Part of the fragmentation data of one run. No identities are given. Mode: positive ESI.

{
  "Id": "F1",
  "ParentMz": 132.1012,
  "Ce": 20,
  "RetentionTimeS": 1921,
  "data": [[86.0974, 100]]
}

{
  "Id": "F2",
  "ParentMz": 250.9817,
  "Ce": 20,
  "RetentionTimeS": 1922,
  "data": [[196.9666, 60], [223.9775, 100], [241.9883, 70]]
}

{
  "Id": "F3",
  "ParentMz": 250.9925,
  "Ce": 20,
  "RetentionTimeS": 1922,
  "data": [[196.9663, 83], [223.9761, 100], [241.9874, 77]]
}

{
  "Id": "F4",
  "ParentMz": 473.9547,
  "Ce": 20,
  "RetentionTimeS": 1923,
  "data": [[464.9616, 90], [473.9555, 100]]
}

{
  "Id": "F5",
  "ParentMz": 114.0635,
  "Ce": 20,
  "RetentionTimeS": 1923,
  "data": [[70.0657, 84], [114.0662, 100]]
}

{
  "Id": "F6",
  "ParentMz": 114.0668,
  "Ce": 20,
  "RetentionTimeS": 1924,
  "data": [[70.0660, 100], [114.0662, 95]]
}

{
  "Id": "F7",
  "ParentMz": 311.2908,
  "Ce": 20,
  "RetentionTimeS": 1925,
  "data": [[91.0547, 100], [149.0227, 31]]
}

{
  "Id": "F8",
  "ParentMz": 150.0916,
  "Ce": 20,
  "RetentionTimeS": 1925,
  "data": [[150.0918, 100]]
}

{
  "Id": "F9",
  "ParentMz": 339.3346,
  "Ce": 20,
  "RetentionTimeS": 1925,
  "data": [[114.0684, 100]]
}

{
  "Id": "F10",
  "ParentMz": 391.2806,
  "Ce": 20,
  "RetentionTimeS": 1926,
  "data": [[149.0226, 100]]
}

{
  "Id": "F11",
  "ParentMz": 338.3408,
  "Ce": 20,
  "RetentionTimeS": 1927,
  "data": [[90.0559, 100], [338.3442, 77]]
}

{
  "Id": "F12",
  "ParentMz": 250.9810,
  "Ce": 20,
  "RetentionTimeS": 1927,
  "data": [[196.9653, 66], [223.9779, 80], [241.9868, 100]]
}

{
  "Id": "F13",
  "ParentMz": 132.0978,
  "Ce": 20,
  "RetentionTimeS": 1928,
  "data": [[86.0968, 100], [89.0712, 35]]
}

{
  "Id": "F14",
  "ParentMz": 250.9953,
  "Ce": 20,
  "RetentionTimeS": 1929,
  "data": [[196.9649, 55], [223.9778, 96], [241.9881, 100]]
}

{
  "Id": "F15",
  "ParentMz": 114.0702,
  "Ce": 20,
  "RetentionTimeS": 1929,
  "data": [[70.0655, 100]]
}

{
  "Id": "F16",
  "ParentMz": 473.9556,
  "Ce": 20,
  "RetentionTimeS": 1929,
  "data": [[464.9594, 83], [473.9526, 100]]
}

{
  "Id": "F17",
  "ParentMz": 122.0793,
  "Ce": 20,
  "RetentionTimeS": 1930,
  "data": [[122.0970, 100]]
}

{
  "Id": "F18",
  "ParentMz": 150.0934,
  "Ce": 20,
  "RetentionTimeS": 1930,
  "data": [[150.0908, 100]]
}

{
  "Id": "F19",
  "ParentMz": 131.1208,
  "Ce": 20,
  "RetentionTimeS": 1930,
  "data": [[86.0964, 100], [89.0710, 39]]
}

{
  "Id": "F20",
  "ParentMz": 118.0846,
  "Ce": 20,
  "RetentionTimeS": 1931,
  "data": [[72.0813, 100]]
}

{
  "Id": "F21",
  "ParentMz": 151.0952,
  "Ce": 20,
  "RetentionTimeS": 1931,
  "data": [[150.0910, 100]]
}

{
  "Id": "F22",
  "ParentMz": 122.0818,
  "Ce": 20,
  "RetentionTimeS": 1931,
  "data": [[122.0974, 100]]
}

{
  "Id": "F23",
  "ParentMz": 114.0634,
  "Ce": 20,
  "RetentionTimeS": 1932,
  "data": [[70.0655, 100]]
}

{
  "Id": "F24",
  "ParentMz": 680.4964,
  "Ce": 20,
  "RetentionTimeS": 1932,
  "data": [[607.3944, 17], [608.3954, 11], [663.4564, 100], [664.4581, 66], [665.4637, 15]]
}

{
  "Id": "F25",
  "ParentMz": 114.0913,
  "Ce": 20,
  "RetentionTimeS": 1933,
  "data": [[70.0654, 100]]
}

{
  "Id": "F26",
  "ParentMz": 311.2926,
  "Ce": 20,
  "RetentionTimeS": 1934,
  "data": [[91.0547, 100]]
}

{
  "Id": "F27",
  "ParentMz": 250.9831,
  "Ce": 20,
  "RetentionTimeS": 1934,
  "data": [[196.9652, 61], [223.9767, 100], [241.9869, 62]]
}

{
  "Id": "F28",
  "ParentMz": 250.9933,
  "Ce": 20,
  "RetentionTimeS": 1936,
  "data": [[196.9662, 55], [223.9768, 100], [241.9881, 71]]
}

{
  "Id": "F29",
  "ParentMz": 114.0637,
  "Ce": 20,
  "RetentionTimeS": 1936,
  "data": [[70.0661, 100]]
}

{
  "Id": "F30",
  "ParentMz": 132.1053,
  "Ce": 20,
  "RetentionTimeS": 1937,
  "data": [[86.0979, 100]]
}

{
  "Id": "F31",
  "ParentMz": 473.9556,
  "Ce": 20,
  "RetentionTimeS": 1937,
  "data": [[473.9628, 100]]
}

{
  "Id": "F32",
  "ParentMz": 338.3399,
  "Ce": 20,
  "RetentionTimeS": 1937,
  "data": [[90.0554, 100]]
}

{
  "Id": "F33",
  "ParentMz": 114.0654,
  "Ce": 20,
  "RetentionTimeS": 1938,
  "data": [[70.0658, 88], [114.0667, 100]]
}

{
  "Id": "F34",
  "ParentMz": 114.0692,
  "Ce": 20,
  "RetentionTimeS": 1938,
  "data": [[70.0653, 100], [114.0673, 58]]
}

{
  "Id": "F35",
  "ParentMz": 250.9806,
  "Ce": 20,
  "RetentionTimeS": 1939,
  "data": [[196.9661, 52], [223.9767, 90], [241.9887, 100]]
}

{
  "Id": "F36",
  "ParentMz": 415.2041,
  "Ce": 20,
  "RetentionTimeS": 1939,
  "data": [[119.0863, 100]]
}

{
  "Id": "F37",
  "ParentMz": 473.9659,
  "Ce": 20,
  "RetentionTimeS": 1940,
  "data": [[464.9566, 100]]
}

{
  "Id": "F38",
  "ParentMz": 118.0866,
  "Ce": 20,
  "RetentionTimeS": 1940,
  "data": [[72.0812, 100]]
}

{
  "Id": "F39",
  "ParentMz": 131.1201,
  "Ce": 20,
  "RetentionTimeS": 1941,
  "data": [[86.0968, 100]]
}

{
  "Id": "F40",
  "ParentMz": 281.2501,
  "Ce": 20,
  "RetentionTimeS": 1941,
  "data": [[149.0243, 100]]
}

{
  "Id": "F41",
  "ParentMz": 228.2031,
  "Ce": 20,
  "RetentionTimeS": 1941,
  "data": [[83.0867, 44], [95.0867, 100], [109.1013, 49]]
}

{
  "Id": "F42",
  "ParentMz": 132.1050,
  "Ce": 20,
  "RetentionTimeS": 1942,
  "data": [[86.0968, 100], [89.0720, 23]]
}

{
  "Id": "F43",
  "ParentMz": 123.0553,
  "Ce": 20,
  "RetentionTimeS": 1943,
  "data": [[122.0958, 100]]
}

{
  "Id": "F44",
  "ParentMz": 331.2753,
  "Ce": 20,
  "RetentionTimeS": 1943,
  "data": [[91.0546, 100], [149.0244, 63]]
}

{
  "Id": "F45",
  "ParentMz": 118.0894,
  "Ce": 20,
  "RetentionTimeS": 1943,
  "data": [[72.0814, 100]]
}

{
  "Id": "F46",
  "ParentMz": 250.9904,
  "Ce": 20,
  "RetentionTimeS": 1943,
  "data": [[196.9661, 71], [223.9763, 93], [241.9871, 100]]
}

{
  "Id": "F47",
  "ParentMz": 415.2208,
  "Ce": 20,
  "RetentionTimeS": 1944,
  "data": [[119.0861, 100], [135.0813, 30]]
}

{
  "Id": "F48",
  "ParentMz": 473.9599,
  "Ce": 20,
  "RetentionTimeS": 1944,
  "data": [[114.0668, 55], [473.9602, 100]]
}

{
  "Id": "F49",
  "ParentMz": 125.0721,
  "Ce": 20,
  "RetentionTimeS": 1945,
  "data": [[125.0716, 100]]
}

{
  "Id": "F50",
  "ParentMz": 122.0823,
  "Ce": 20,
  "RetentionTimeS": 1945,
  "data": [[122.0960, 100]]
}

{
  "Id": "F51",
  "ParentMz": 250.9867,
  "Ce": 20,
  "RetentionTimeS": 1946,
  "data": [[196.9662, 48], [223.9763, 93], [241.9891, 100], [250.9877, 70]]
}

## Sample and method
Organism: Homo sapiens
Instrument: Bruker Impact II QqTOF
Method: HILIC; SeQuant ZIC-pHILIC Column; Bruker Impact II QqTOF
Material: serum
Clinical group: compensated NAFLD-related cirrhosis
This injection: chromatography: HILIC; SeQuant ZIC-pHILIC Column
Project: Cirrhosis-related metabolomics study
Repository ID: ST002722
